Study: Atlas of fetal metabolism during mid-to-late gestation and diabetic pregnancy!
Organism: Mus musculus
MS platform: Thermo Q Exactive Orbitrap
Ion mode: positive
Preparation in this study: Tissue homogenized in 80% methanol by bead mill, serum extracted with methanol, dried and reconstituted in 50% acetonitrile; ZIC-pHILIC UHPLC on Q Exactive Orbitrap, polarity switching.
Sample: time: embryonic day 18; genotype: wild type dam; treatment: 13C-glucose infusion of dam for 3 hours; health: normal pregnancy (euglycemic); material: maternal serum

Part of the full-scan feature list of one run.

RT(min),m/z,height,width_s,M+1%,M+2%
12.58,190.049,1.5e4,313,-,-
12.58,295.064,1.5e4,20,-,-
12.58,136.042,1.4e4,195,-,-
12.58,162.076,1.4e4,250,-,-
12.58,73.063,1.3e4,17,-,-
12.58,165.070,9.9e3,230,-,-
12.58,191.110,9.1e3,230,-,-
12.58,401.247,9.1e3,226,-,-
12.58,296.257,8.1e3,163,-,-
12.58,187.096,7.9e3,230,-,-
12.64,175.058,3.6e5,20,10,-
12.64,175.146,2.0e5,33,-,-
12.64,219.082,1.4e5,26,9,-
12.64,175.106,6.1e4,20,-,-
12.64,295.077,4.8e4,26,-,-
12.64,254.092,4.6e4,26,-,-
12.64,130.097,4.0e4,23,-,-
12.64,212.062,3.9e4,70,-,-
12.64,393.193,3.8e4,17,-,-
12.64,371.199,3.5e4,20,-,-
12.64,201.115,2.8e4,23,-,-
12.64,235.056,2.3e4,20,-,-
12.64,253.095,2.0e4,26,-,-
12.64,177.112,2.0e4,405,-,-
12.64,276.073,1.6e4,26,-,-
12.64,393.180,1.6e4,17,-,-
12.64,277.072,1.6e4,20,-,-
12.64,87.079,1.5e4,20,-,-
12.64,243.137,1.5e4,27,-,-
12.64,256.174,1.4e4,270,-,-
12.64,469.189,1.4e4,13,-,-
12.64,462.145,1.1e4,250,-,-
12.64,148.060,1.0e4,233,-,-
12.69,175.125,1.5e5,33,-,-
12.69,192.159,7.2e4,30,-,-
12.69,186.148,2.8e4,303,-,-
12.69,204.122,2.8e4,33,-,-
12.69,198.097,1.7e4,50,-,-
12.69,144.102,1.7e4,246,-,-
12.69,166.086,1.5e4,53,-,-
12.69,391.051,1.3e4,23,-,-
12.69,259.075,1.3e4,20,-,-
12.69,173.092,1.3e4,250,-,-
12.69,191.127,1.3e4,246,-,-
12.69,227.211,1.1e4,246,-,-
12.69,475.038,1.0e4,23,-,-
12.74,175.181,2.6e5,26,-,-
12.74,175.103,5.7e4,36,-,-
12.74,212.083,3.1e4,49,-,-
12.74,166.143,3.0e4,416,-,-
12.74,165.067,2.7e4,236,-,-
12.74,141.091,1.5e4,246,-,-
12.74,146.081,1.5e4,253,-,-
12.74,290.268,1.3e4,205,-,-
12.74,332.184,8.3e3,220,-,-
12.80,180.044,3.0e4,233,-,-
12.80,180.159,2.9e4,294,-,-
12.80,158.117,2.2e4,250,-,-
12.80,213.159,1.3e4,250,-,-
12.80,189.148,1.2e4,53,-,-
12.80,111.055,1.0e4,233,-,-
12.80,248.169,1.0e4,166,-,-
12.80,251.134,9.5e3,20,-,-
12.85,125.038,2.2e4,337,-,-
12.85,176.092,1.4e4,217,-,-
12.85,160.133,1.0e4,243,-,-
12.91,164.067,2.2e5,239,-,-
12.91,212.105,2.8e4,45,-,-
12.91,391.959,1.5e4,79,-,-
12.91,212.117,1.1e4,63,-,-
12.91,421.321,6.7e3,80,-,-
12.91,117.102,6.1e3,207,-,-
12.96,203.006,4.4e4,194,-,-
12.96,189.105,2.4e4,14,-,-
12.96,189.202,2.2e4,21,-,-
12.96,212.010,2.1e4,17,-,-
12.96,144.113,1.9e4,28,-,-
12.96,228.123,1.5e4,240,-,-
12.96,212.074,1.2e4,17,-,-
12.96,167.047,9.6e3,199,-,-
12.96,147.101,8.4e3,207,-,-
12.96,198.943,8.2e3,165,-,-
12.96,115.087,8.1e3,140,-,-
12.96,181.122,7.5e3,203,-,-
12.96,150.120,7.2e3,203,-,-
13.02,190.131,4.2e4,24,-,-
13.02,211.116,3.4e4,24,-,-
13.02,212.177,3.0e4,77,-,-
13.02,252.130,1.3e4,24,-,-
13.02,244.932,9.2e3,196,-,-
13.02,176.961,8.9e3,164,-,-
13.02,400.222,8.3e3,14,-,-
13.02,202.143,7.9e3,203,-,-
13.08,189.065,3.1e4,24,-,-
13.08,189.163,2.9e4,17,-,-
13.08,313.982,1.5e4,114,-,-
13.08,318.938,9.6e3,154,-,-
13.08,246.133,9.5e3,203,-,-
13.08,189.123,9.0e3,63,-,-
13.08,309.093,7.1e3,14,-,-
13.08,236.998,6.7e3,73,-,-
13.08,183.098,6.5e3,175,-,-
13.08,166.097,5.7e3,14,-,-
13.14,322.909,1.2e4,105,-,-
13.14,205.004,7.1e3,137,-,-
13.20,396.915,1.2e4,119,-,-
13.20,161.128,6.0e3,67,-,-
13.20,171.054,5.9e3,24,-,-
13.20,324.898,4.9e3,28,-,-
13.25,212.131,2.5e4,11,-,-
13.25,220.182,7.9e3,213,-,-
13.25,244.117,7.3e3,197,-,-
13.25,244.033,6.4e3,127,-,-
13.25,173.153,5.4e3,28,-,-
13.25,216.123,5.4e3,53,-,-
13.25,91.054,4.6e3,42,-,-
13.25,302.916,4.4e3,14,-,-
13.31,216.019,6.9e3,80,-,-
13.37,303.957,6.8e3,46,-,-
13.43,220.925,1.3e4,200,-,-
13.43,400.886,1.0e4,63,-,-
13.49,201.972,2.0e4,182,-,-
13.49,218.984,1.5e4,195,-,-
13.49,212.075,1.2e4,25,-,-
13.49,158.922,7.5e3,190,-,-
13.55,223.954,1.5e4,200,-,-
13.55,312.999,1.2e4,172,-,-
13.55,149.059,5.6e3,113,-,-
13.55,135.080,5.0e3,35,-,-
13.55,196.118,4.7e3,60,-,-
13.61,212.011,3.2e4,21,-,-
13.61,242.999,1.4e4,178,-,-
13.61,186.107,6.6e3,158,-,-
13.61,127.112,5.8e3,193,-,-
13.61,113.096,5.2e3,67,-,-
13.73,141.051,6.8e4,236,11,-
13.73,105.074,2.0e4,256,-,-
13.73,321.912,6.3e3,35,-,-
13.73,207.124,5.8e3,113,-,-
13.73,138.055,4.7e3,53,-,-
13.73,166.975,4.6e3,39,-,-
13.79,366.910,8.2e3,18,-,-
13.79,325.895,7.9e3,21,-,-
13.79,118.051,6.1e3,172,-,-
13.79,300.843,5.7e3,14,-,-
13.79,166.097,5.2e3,49,-,-
13.79,303.901,4.9e3,18,-,-
13.79,143.070,4.5e3,18,-,-
13.84,257.932,2.5e5,21,-,-
13.84,274.958,7.8e4,21,-,-
13.84,262.887,6.6e4,21,-,-
13.84,279.914,3.8e4,21,-,-
13.84,284.869,3.1e4,25,-,-
13.84,217.950,1.3e4,196,-,-
13.84,320.927,9.5e3,25,-,-
13.84,344.928,7.9e3,21,-,-
13.84,306.851,7.4e3,14,-,-
13.84,125.096,6.6e3,127,-,-
13.84,360.905,6.5e3,14,-,-
13.84,113.071,5.4e3,49,-,-
13.90,269.010,4.9e3,46,-,-
13.96,225.020,9.2e3,168,-,-
13.96,141.127,6.3e3,196,-,-
13.96,342.201,6.0e3,78,-,-
13.96,242.157,5.5e3,39,-,-
13.96,104.082,5.3e3,78,-,-
14.02,337.898,1.5e5,21,-,-
14.02,354.925,1.0e5,25,-,-
14.02,212.059,4.1e4,39,-,-
14.02,76.040,3.7e4,229,-,-
14.02,342.853,3.3e4,21,-,-
14.02,359.880,3.3e4,25,-,-
14.02,364.835,2.3e4,25,-,-
14.02,400.895,1.8e4,18,-,-
14.02,100.025,7.1e3,186,-,-
14.02,386.817,6.4e3,18,-,-
14.02,134.045,5.4e3,60,-,-
14.02,151.086,5.2e3,28,-,-
14.08,212.086,3.3e4,207,-,-
14.08,405.849,1.2e4,21,-,-
14.08,161.998,5.6e3,60,-,-
14.08,284.987,5.2e3,64,-,-
14.08,140.021,5.1e3,126,-,-
14.14,212.131,3.1e4,32,-,-
14.14,212.105,2.4e4,49,-,-
14.19,212.063,3.7e4,39,-,-
14.19,180.061,1.5e4,168,-,-
14.19,141.113,1.5e4,277,-,-
14.19,143.048,1.1e4,200,-,-
14.19,123.007,8.2e3,190,-,-
14.19,118.100,6.6e3,175,-,-
14.19,200.201,6.6e3,196,-,-
14.19,198.112,6.4e3,148,-,-
14.19,417.864,5.7e3,25,-,-
14.19,120.102,5.1e3,63,-,-
14.26,122.081,4.8e4,220,-,-
14.26,166.064,3.1e4,240,-,-
14.26,223.986,1.0e4,183,-,-
14.26,173.081,7.9e3,210,-,-
14.26,300.201,5.4e3,183,-,-
14.26,264.159,4.8e3,64,-,-
14.31,212.105,2.5e4,63,-,-
14.31,197.008,1.5e4,179,-,-
14.31,262.143,6.7e3,193,-,-
14.31,497.886,6.1e3,25,-,-
14.31,173.136,4.5e3,46,-,-
14.37,434.890,1.5e4,35,-,-
14.37,89.071,6.4e3,193,-,-
14.37,155.981,4.7e3,28,-,-
14.37,108.081,4.4e3,21,-,-
14.43,179.027,9.6e3,186,-,-
14.43,112.076,5.5e3,32,-,-
14.49,223.980,5.6e3,35,-,-
14.55,162.112,8.6e3,203,-,-
14.55,95.061,5.3e3,74,-,-
14.55,198.123,5.1e3,21,-,-
14.55,188.091,5.0e3,74,-,-
14.55,181.031,4.8e3,32,-,-
14.61,212.010,2.6e4,46,-,-
14.61,280.983,1.0e4,162,-,-
14.61,229.154,6.1e3,179,-,-
14.61,135.080,5.2e3,70,-,-
14.61,354.035,5.2e3,25,-,-
14.61,104.099,5.0e3,49,-,-
14.61,305.251,4.5e3,39,-,-
14.67,212.013,4.1e4,120,-,-
14.67,212.084,3.3e4,220,-,-
14.67,221.023,6.9e3,158,-,-
14.67,200.164,5.5e3,144,-,-
14.67,220.177,5.1e3,60,-,-
14.67,91.054,5.1e3,38,-,-
14.67,419.914,4.6e3,28,-,-
14.72,275.090,2.4e4,201,-,-
14.72,200.128,6.6e3,196,-,-
14.72,157.086,6.5e3,203,-,-
14.72,171.088,6.3e3,28,-,-
14.78,212.062,3.9e4,63,-,-
14.78,370.981,1.5e4,119,-,-
14.78,291.068,1.2e4,182,-,-
14.78,104.059,5.8e3,127,-,-
14.78,545.997,5.2e3,35,-,-
14.78,209.194,4.9e3,32,-,-
14.84,117.070,1.1e4,236,-,-
14.84,148.096,7.5e3,203,-,-
14.84,267.976,7.0e3,158,-,-
14.84,240.997,6.8e3,151,-,-
14.84,104.043,6.5e3,148,-,-
14.84,118.073,6.3e3,183,-,-
14.84,113.071,4.9e3,56,-,-
14.84,151.086,4.8e3,28,-,-
14.90,212.090,6.2e4,91,-,-
14.90,212.075,1.5e4,32,-,-
14.90,294.024,7.3e3,98,-,-
14.90,235.117,7.0e3,190,-,-
14.90,275.977,6.5e3,119,-,-
14.90,274.931,6.5e3,64,-,-
14.96,315.157,2.1e4,185,-,-
14.96,150.112,1.1e4,250,-,-
15.02,212.175,3.7e4,81,-,-
15.02,378.899,1.7e4,109,-,-
15.02,257.168,9.6e3,203,-,-
15.02,173.128,8.2e3,210,-,-
15.02,284.196,7.6e3,155,-,-
15.02,365.206,6.7e3,193,-,-
15.02,129.066,6.0e3,196,-,-
15.02,144.043,5.8e3,112,-,-
15.02,290.905,5.1e3,35,-,-
15.08,274.056,1.9e4,196,-,-
15.08,215.164,1.5e4,396,-,-
15.08,256.983,9.8e3,116,-,-
15.08,185.153,8.7e3,220,-,-
15.08,124.004,8.0e3,186,-,-
15.08,212.078,7.8e3,46,-,-
15.08,259.962,7.1e3,105,-,-
15.08,180.102,5.9e3,123,-,-
15.08,134.045,5.5e3,56,-,-
15.08,242.157,4.8e3,21,-,-
15.14,250.994,2.8e4,130,-,-
15.14,215.094,1.9e4,273,-,-
15.14,203.052,1.7e4,172,-,-
15.14,212.053,1.2e4,147,-,-
15.14,247.982,1.2e4,137,-,-
15.14,373.944,1.2e4,112,-,-
15.14,257.152,1.0e4,98,-,-
15.14,212.111,8.6e3,102,-,-
15.14,157.028,8.3e3,213,-,-
15.14,432.886,7.1e3,112,-,-
15.14,195.974,6.7e3,155,-,-
15.14,199.980,6.5e3,66,-,-
15.14,183.101,6.4e3,193,-,-
15.14,224.128,6.3e3,210,-,-
15.14,102.013,6.2e3,130,-,-
15.14,243.137,5.4e3,35,-,-
15.14,189.123,5.1e3,56,-,-
15.14,355.944,4.8e3,53,-,-
15.19,213.098,3.4e5,266,-,-
15.19,194.084,1.9e5,270,9,-
15.19,212.130,3.6e4,35,-,-
15.19,297.959,3.4e4,144,-,-
15.19,261.120,3.4e4,213,-,-
15.19,198.001,3.1e4,144,-,-
15.19,274.993,2.6e4,141,-,-
15.19,375.936,2.0e4,126,-,-
15.19,233.967,1.4e4,133,-,-
15.19,212.081,1.3e4,186,-,-
15.19,162.070,1.1e4,144,-,-
15.19,290.034,9.6e3,179,-,-
15.19,311.944,9.2e3,88,-,-
15.19,137.980,9.1e3,168,-,-
15.19,277.094,8.8e3,151,-,-
15.19,212.121,7.1e3,17,-,-
15.19,204.159,6.8e3,193,-,-
15.19,189.113,5.5e3,42,-,-
15.19,170.154,5.5e3,21,-,-
15.19,186.123,5.2e3,105,-,-
15.19,155.990,5.1e3,70,-,-
15.19,116.107,4.9e3,32,-,-
15.25,197.017,6.6e4,151,-,-
15.25,251.977,2.1e4,119,-,-
15.25,221.016,1.5e4,185,-,-
15.25,403.937,1.1e4,116,-,-
15.25,269.004,1.1e4,112,-,-
15.25,239.964,1.0e4,200,-,-
15.25,437.924,1.0e4,123,-,-
15.25,212.108,9.1e3,14,-,-
15.25,236.112,7.5e3,203,-,-
15.25,117.139,6.2e3,151,-,-
15.25,163.075,6.1e3,193,-,-
15.25,239.148,5.8e3,200,-,-
15.25,104.082,5.3e3,38,-,-
15.25,419.914,5.2e3,21,-,-
15.25,95.061,5.1e3,18,-,-
15.25,216.159,5.0e3,45,-,-
15.25,207.124,4.4e3,49,-,-
15.31,202.068,3.1e4,133,19,-
15.31,351.936,2.8e4,112,-,-
15.31,346.981,2.7e4,126,-,-
15.31,173.017,1.6e4,126,-,-
15.31,244.190,9.8e3,216,-,-
15.31,216.048,8.1e3,148,-,-
15.31,240.047,7.8e3,158,-,-
15.31,400.885,7.3e3,102,-,-
15.31,337.940,7.2e3,77,-,-
15.31,201.112,7.2e3,203,-,-
15.31,287.221,7.1e3,193,-,-
15.31,454.868,6.3e3,77,-,-
15.37,143.039,1.3e5,175,-,-
15.37,173.117,8.3e3,213,-,-
15.37,257.967,7.1e3,147,-,-
15.37,239.932,6.4e3,151,-,-
15.37,178.903,5.5e3,73,-,-
15.37,331.943,5.4e3,81,-,-
15.37,149.059,5.3e3,66,-,-
15.37,166.097,5.2e3,56,-,-
15.43,212.178,2.4e4,24,22,-
15.43,177.993,1.0e4,172,-,-
15.43,452.880,8.7e3,116,-,-
15.43,325.960,7.1e3,116,-,-
15.43,165.113,4.5e3,52,-,-
15.48,174.001,1.8e4,155,-,-
15.48,300.922,1.0e4,98,-,-
15.48,196.080,8.5e3,207,-,-
15.48,203.993,8.0e3,119,-,-
15.48,245.019,6.4e3,88,-,-
15.48,134.081,5.7e3,74,-,-
15.54,122.006,6.1e4,213,-,-
15.54,193.094,5.4e4,126,-,-
15.54,273.959,4.1e4,130,-,-
15.54,137.984,3.3e4,207,-,-
15.54,209.068,3.0e4,109,-,-
15.54,163.033,2.3e4,203,-,-
15.54,418.892,1.9e4,116,-,-
15.54,277.957,1.2e4,116,-,-
15.54,212.137,1.1e4,169,-,-
15.54,208.089,8.0e3,116,-,-
15.54,156.002,5.8e3,31,-,-
15.54,223.980,5.5e3,32,-,-
15.54,216.123,5.2e3,91,-,-
15.54,242.157,5.1e3,49,-,-
15.54,113.096,4.8e3,102,-,-
15.54,138.055,4.2e3,24,-,-
15.60,374.902,2.2e4,112,-,-
15.60,274.943,1.5e4,119,-,-
15.60,222.946,5.6e3,63,-,-
15.60,354.035,4.8e3,21,-,-
15.60,342.169,4.6e3,39,-,-
15.66,212.073,1.2e4,63,-,-
15.66,212.116,1.1e4,63,-,-
15.66,261.945,6.8e3,133,-,-
15.66,437.898,6.2e3,73,-,-
15.66,215.076,6.1e3,63,-,-
15.66,236.998,5.9e3,81,-,-
15.66,212.069,5.4e3,24,-,-
15.66,225.123,4.5e3,45,-,-
15.72,136.946,8.0e3,169,-,-
15.72,158.165,7.8e3,60,-,-
15.72,190.143,6.4e3,161,-,-
15.77,120.024,1.2e4,154,-,-
15.77,196.966,8.7e3,119,-,-
15.77,219.989,6.1e3,119,-,-
